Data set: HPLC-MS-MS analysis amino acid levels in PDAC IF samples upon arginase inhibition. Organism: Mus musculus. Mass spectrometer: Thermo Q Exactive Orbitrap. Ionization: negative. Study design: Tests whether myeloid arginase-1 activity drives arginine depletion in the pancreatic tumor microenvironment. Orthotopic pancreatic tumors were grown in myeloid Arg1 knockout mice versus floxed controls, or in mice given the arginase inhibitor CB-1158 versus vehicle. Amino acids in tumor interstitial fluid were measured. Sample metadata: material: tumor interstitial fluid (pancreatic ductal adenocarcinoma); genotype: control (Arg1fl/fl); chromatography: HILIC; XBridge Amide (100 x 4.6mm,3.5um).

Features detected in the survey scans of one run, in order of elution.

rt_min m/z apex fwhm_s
5.84 119.039 2.1e4 25
5.87 263.041 9.8e4 22
5.87 125.031 9.1e4 13
5.87 419.221 5.2e4 13
5.87 465.286 4.9e4 13
5.87 142.041 3.7e4 111
5.87 207.039 3.6e4 10
5.87 141.062 3.1e4 51
5.87 212.987 2.8e4 32
5.87 91.051 2.6e4 61
5.87 167.837 2.5e4 19
5.87 125.019 2.2e4 6
5.87 235.997 2.1e4 13
5.87 209.067 1.8e4 23
5.89 436.284 6.3e5 12
5.89 383.244 5.1e5 14
5.89 333.119 1.4e5 10
5.89 208.994 4.6e4 30
5.89 147.045 2.9e4 16
5.89 105.960 2.8e4 75
5.89 135.945 2.5e4 29
5.89 407.202 2.1e4 16
5.89 241.106 2.1e4 7
5.89 209.934 2.0e4 22
5.89 237.008 1.9e4 19
5.89 330.237 1.9e4 13
5.89 210.972 1.8e4 16
5.89 146.046 1.8e4 12
5.92 210.990 7.1e4 26
5.92 119.947 4.2e4 52
5.92 208.999 2.1e4 17
5.92 135.020 2.0e4 19
5.92 277.007 1.7e4 12
5.94 219.015 2.2e5 29
5.94 311.223 2.2e5 14
5.94 405.205 6.2e4 29
5.94 156.998 6.1e4 10
5.94 169.087 4.5e4 50
5.94 159.030 4.1e4 32
5.94 169.834 3.3e4 20
5.94 211.001 3.0e4 19
5.94 146.986 2.7e4 22
5.94 196.994 2.5e4 29
5.94 299.259 2.1e4 23
5.94 256.109 2.0e4 7
5.94 208.904 1.9e4 12
5.94 72.009 1.8e4 12
5.94 220.038 1.8e4 12
5.96 270.125 5.3e5 12
5.96 246.080 2.8e5 10
5.96 138.020 6.6e4 36
5.96 186.056 6.6e4 13
5.96 208.977 5.0e4 23
5.96 187.061 3.0e4 22
5.96 66.011 2.1e4 16
5.96 119.031 1.9e4 19
5.96 233.018 1.8e4 16
5.99 200.129 1.4e5 12
5.99 97.041 2.3e4 35
5.99 121.014 2.0e4 30
5.99 233.042 1.9e4 19
6.01 197.022 2.4e5 13
6.01 234.034 2.1e5 52
6.01 176.072 4.6e4 12
6.01 228.051 3.8e4 12
6.01 232.925 2.8e4 29
6.01 229.048 2.3e4 10
6.04 480.310 3.1e5 9
6.04 161.046 1.5e5 51
6.04 347.026 1.4e5 25
6.04 478.294 1.3e5 7
6.04 211.134 1.2e5 12
6.04 147.066 1.1e5 22
6.04 293.055 9.2e4 14
6.04 199.019 6.5e4 14
6.04 339.073 4.0e4 12
6.04 284.056 2.9e4 7
6.04 243.124 2.5e4 9
6.04 271.228 2.4e4 32
6.04 434.267 2.4e4 10
6.04 308.100 2.3e4 7
6.04 375.185 2.3e4 9
6.04 226.099 1.5e4 6
6.04 123.061 1.5e4 10
6.06 369.229 4.7e5 22
6.06 165.056 2.9e5 13
6.06 179.035 1.9e5 10
6.06 476.278 1.2e5 9
6.06 221.067 6.1e4 19
6.06 298.185 6.1e4 6
6.06 149.024 4.8e4 14
6.06 389.211 4.5e4 12
6.06 371.157 4.5e4 13
6.06 159.992 2.3e4 10
6.06 299.223 2.2e4 6
6.08 353.234 5.2e5 9
6.08 452.279 2.7e5 7
6.08 157.087 1.9e5 20
6.08 198.114 1.4e5 12
6.08 185.075 7.7e4 13
6.08 357.141 6.5e4 15
6.08 438.300 6.4e4 6
6.08 229.144 6.3e4 12
6.08 257.079 3.8e4 20
6.08 415.140 3.7e4 9
6.08 286.912 2.1e4 20
6.08 267.071 1.7e4 12
6.13 178.067 8.7e4 12
6.13 185.082 8.4e4 15
6.13 189.004 5.7e4 13
6.13 219.007 4.5e4 53
6.13 199.098 3.9e4 26
6.13 180.038 3.6e4 38
6.13 383.002 3.5e4 29
6.13 211.073 3.4e4 12
6.13 277.217 2.6e4 28
6.13 220.018 2.1e4 16
6.13 352.945 2.0e4 10
6.16 295.046 1.3e5 9
6.16 304.079 8.0e4 13
6.16 151.040 7.9e4 17
6.16 309.207 7.8e4 12
6.16 151.051 6.0e4 12
6.16 228.160 5.0e4 10
6.16 235.034 3.9e4 74
6.16 242.970 2.9e4 15
6.16 200.002 2.4e4 9
6.18 393.278 3.3e5 6
6.18 150.056 1.1e5 10
6.18 395.275 1.0e5 6
6.18 353.111 8.5e4 7
6.18 297.207 6.4e4 9
6.18 287.088 4.6e4 9
6.18 122.072 2.5e4 48
6.21 111.016 3.5e5 6
6.21 285.036 1.3e5 13
6.21 111.013 6.3e4 12
6.21 273.053 5.7e4 6
6.21 240.972 3.8e4 7
6.21 154.037 2.0e4 10
6.23 111.017 2.4e5 12
6.23 193.023 2.2e5 10
6.23 120.038 1.6e5 194
6.23 208.996 1.5e5 12
6.23 111.015 1.4e5 9
6.23 111.053 1.2e5 7
6.23 295.191 9.9e4 10
6.23 111.033 9.0e4 7
6.23 211.827 7.4e4 26
6.23 215.825 7.0e4 26
6.23 168.979 6.7e4 9
6.23 91.055 6.4e4 10
6.23 269.009 6.2e4 7
6.23 184.953 6.1e4 12
6.23 228.954 5.7e4 14
6.23 152.851 4.9e4 17
6.23 156.984 4.7e4 48
6.23 162.920 3.4e4 13
6.23 176.896 3.3e4 14
6.23 254.947 3.0e4 13
6.26 190.946 3.0e5 9
6.26 192.944 2.9e5 10
6.26 146.997 2.5e5 10
6.26 285.207 1.3e5 9
6.26 101.061 1.2e5 16
6.26 213.826 1.0e5 25
6.26 148.994 8.2e4 10
6.26 136.878 7.3e4 16
6.26 138.875 7.3e4 17
6.26 154.849 7.2e4 14
6.26 141.012 6.2e4 30
6.26 329.137 5.9e4 7
6.26 186.114 5.8e4 14
6.26 254.919 4.1e4 14
6.26 296.929 3.7e4 11
6.26 254.922 2.9e4 12
6.26 178.894 2.9e4 12
6.26 119.031 2.7e4 52
6.28 112.017 3.9e5 10
6.28 204.067 3.4e5 10
6.28 236.093 1.9e5 9
6.28 169.850 1.8e5 14
6.28 371.245 5.8e4 12
6.28 319.005 5.6e4 7
6.28 182.825 5.4e4 9
6.28 110.776 4.1e4 12
6.28 270.738 3.8e4 10
6.28 286.977 2.8e4 9
6.30 261.044 3.3e5 6
6.30 136.892 2.4e5 6
6.30 222.765 2.1e5 9
6.30 178.815 2.1e5 9
6.30 224.763 1.9e5 9
6.30 165.019 1.5e5 7
6.30 176.817 1.5e5 9
6.30 167.852 1.3e5 14
6.30 173.118 1.2e5 9
6.30 467.302 1.2e5 7
6.30 140.919 1.2e5 7
6.30 266.741 1.2e5 12
6.30 142.917 1.2e5 7
6.30 80.915 1.0e5 10
6.30 110.897 1.0e5 7
6.30 220.767 9.9e4 7
6.30 180.813 9.9e4 10
6.30 255.965 7.0e4 11
6.30 311.186 6.6e4 7
6.30 174.056 6.5e4 9
6.30 216.954 5.9e4 11
6.30 288.064 5.6e4 10
6.30 264.742 5.6e4 11
6.30 96.970 5.3e4 6
6.30 140.987 5.1e4 13
6.30 407.281 5.0e4 16
6.30 130.066 4.7e4 7
6.30 60.020 4.5e4 12
6.30 171.848 4.1e4 17
6.30 138.093 4.0e4 78
6.30 285.957 3.8e4 6
6.30 198.799 2.9e4 7
6.32 202.109 6.2e5 7
6.32 369.229 5.7e5 7
6.32 206.082 5.1e5 7
6.32 283.191 2.6e5 7
6.32 451.153 2.3e5 6
6.32 128.018 1.9e5 7
6.32 405.205 1.8e5 6
6.32 449.155 1.8e5 6
6.32 254.882 1.4e5 11
6.32 266.161 1.4e5 8
6.32 271.960 1.4e5 13
6.32 252.884 1.3e5 10
6.32 131.021 1.2e5 8
6.32 284.033 1.2e5 6
6.32 268.739 1.2e5 12
6.32 487.148 1.1e5 7
6.32 216.109 1.1e5 7
6.32 189.113 1.0e5 6
6.32 218.952 8.4e4 11
6.32 281.176 7.3e4 9
6.32 253.967 6.5e4 11
6.32 203.129 6.2e4 7
6.32 80.920 5.7e4 9
6.32 174.907 5.6e4 11
6.32 254.103 5.4e4 7
6.32 226.956 5.2e4 14
6.32 286.066 5.1e4 7
6.32 226.761 4.6e4 7
6.32 138.988 4.4e4 22
6.32 176.905 4.3e4 10
6.32 160.922 3.4e4 13
6.32 120.017 3.3e4 76
6.32 127.051 2.1e4 35
6.35 166.051 6.3e5 12
6.35 269.962 1.4e5 14
6.35 193.051 9.1e4 10
6.35 293.176 6.0e4 9
6.35 168.067 5.8e4 14
6.35 242.117 5.6e4 9
6.35 271.191 5.5e4 10
6.35 165.067 2.6e4 17
6.37 127.040 1.1e5 19
6.37 313.120 7.5e4 10
6.37 300.922 2.9e4 16
6.37 141.092 2.5e4 9
6.40 74.025 3.9e5 200
6.40 192.067 2.4e5 10
6.40 347.026 1.2e5 7
6.40 141.012 7.0e4 35
6.40 112.999 5.4e4 14
6.40 245.093 4.9e4 7
6.40 89.047 4.5e4 20
6.40 298.070 4.2e4 6
6.40 156.005 3.1e4 59
6.40 142.015 2.8e4 40
6.40 253.949 2.7e4 6
6.40 180.042 2.7e4 45
6.40 120.020 2.4e4 9
6.40 184.062 2.4e4 10
6.42 227.067 6.4e5 9
6.42 287.088 3.8e5 9
6.42 100.004 2.1e5 29
6.42 337.070 1.2e5 7
6.42 290.063 7.6e4 9
6.42 156.984 7.6e4 32
6.42 361.114 7.1e4 7
6.42 269.176 5.2e4 14
6.42 287.002 5.0e4 9
6.42 383.003 5.0e4 10
6.42 324.085 4.2e4 7
6.42 274.020 3.9e4 6
6.42 210.018 3.8e4 16
6.42 141.024 3.5e4 9
6.42 257.041 3.1e4 26
6.42 209.065 2.8e4 16
6.42 159.992 2.7e4 19
6.42 157.044 2.6e4 36
6.42 173.033 2.5e4 6
6.42 242.007 2.5e4 13
6.45 163.040 4.1e5 9
6.45 314.980 1.6e5 36
6.45 169.877 8.8e4 10
6.45 323.089 7.4e4 9
6.45 378.242 4.5e4 7
6.45 374.993 4.0e4 17
6.45 339.067 3.7e4 6
6.45 125.043 2.0e4 10
6.47 234.976 8.2e4 55
6.47 345.131 5.1e4 7
6.47 129.030 3.7e4 7
6.47 241.012 3.7e4 13
6.47 412.957 3.6e4 27
6.47 140.035 3.3e4 37
6.47 156.938 2.5e4 12
6.47 104.035 1.9e4 9
6.49 132.868 2.3e5 26
6.49 112.986 2.1e5 22
6.49 346.115 8.6e4 8
6.49 315.083 7.8e4 7
6.49 174.041 7.6e4 21
6.49 255.090 7.0e4 7
6.49 323.044 6.7e4 9
6.49 89.002 6.7e4 21
6.49 103.004 6.5e4 16
6.49 309.170 5.9e4 10
6.49 377.114 5.1e4 6
6.49 277.020 5.0e4 7
6.49 328.061 4.0e4 7
6.49 180.034 3.7e4 7
6.49 146.985 3.6e4 10
6.49 202.987 3.3e4 46
6.49 199.059 2.9e4 6
6.49 188.020 2.8e4 13
6.49 227.025 2.5e4 7
6.52 149.028 5.3e5 8
6.52 72.993 4.2e5 17
6.52 208.002 3.3e5 14
6.52 154.045 2.8e5 8
6.52 126.905 2.5e5 40
6.52 175.001 1.1e5 17
6.52 183.007 1.0e5 19
6.52 250.982 9.8e4 17
6.52 225.028 9.1e4 10
6.52 305.088 9.0e4 8
6.52 184.098 7.6e4 10
6.52 99.045 6.6e4 10
6.52 220.065 6.3e4 8
6.52 92.048 5.4e4 65
6.52 124.999 5.1e4 40
6.52 61.020 5.0e4 13
6.52 191.115 4.8e4 6
6.52 182.023 4.3e4 10
6.52 209.934 3.6e4 16
6.54 208.935 3.0e5 20
6.54 352.068 2.9e5 10
6.54 71.050 2.9e5 9
6.54 173.005 2.8e5 19
6.54 261.134 2.5e5 8
6.54 159.066 1.6e5 9
6.54 143.071 1.4e5 36
6.54 134.061 1.4e5 7
6.54 161.082 9.7e4 11
6.54 196.994 7.3e4 11
6.54 84.009 7.1e4 27
6.54 286.912 5.5e4 13
6.54 154.015 5.0e4 29
6.54 227.033 4.2e4 14
6.54 252.978 3.4e4 13
6.54 305.249 3.3e4 36
6.56 158.082 4.7e5 9
6.56 172.958 4.0e5 10
6.56 174.023 2.7e5 16
6.56 125.024 2.2e5 9
6.56 203.093 1.9e5 7
6.56 159.103 1.8e5 9
6.56 293.055 1.7e5 9
6.56 210.932 1.2e5 20
6.56 130.033 1.1e5 9
6.56 184.986 1.0e5 13
6.56 257.176 8.6e4 11
6.56 133.037 8.4e4 9
6.56 370.078 7.9e4 9
6.56 257.078 6.0e4 6
6.56 132.954 5.6e4 20
6.56 345.094 5.0e4 6
6.56 244.998 4.9e4 10
6.56 162.939 3.6e4 6
6.56 126.020 3.2e4 25
6.56 176.843 3.2e4 7
6.56 232.046 2.8e4 13
6.56 109.041 2.5e4 39
6.59 151.985 5.8e5 9
6.59 309.083 3.4e5 17
6.59 104.017 2.9e5 9
6.59 178.030 2.6e5 13
6.59 122.976 2.2e5 16
6.59 188.093 1.8e5 9
6.59 264.035 1.8e5 10
6.59 144.967 1.6e5 10
6.59 169.012 1.5e5 11
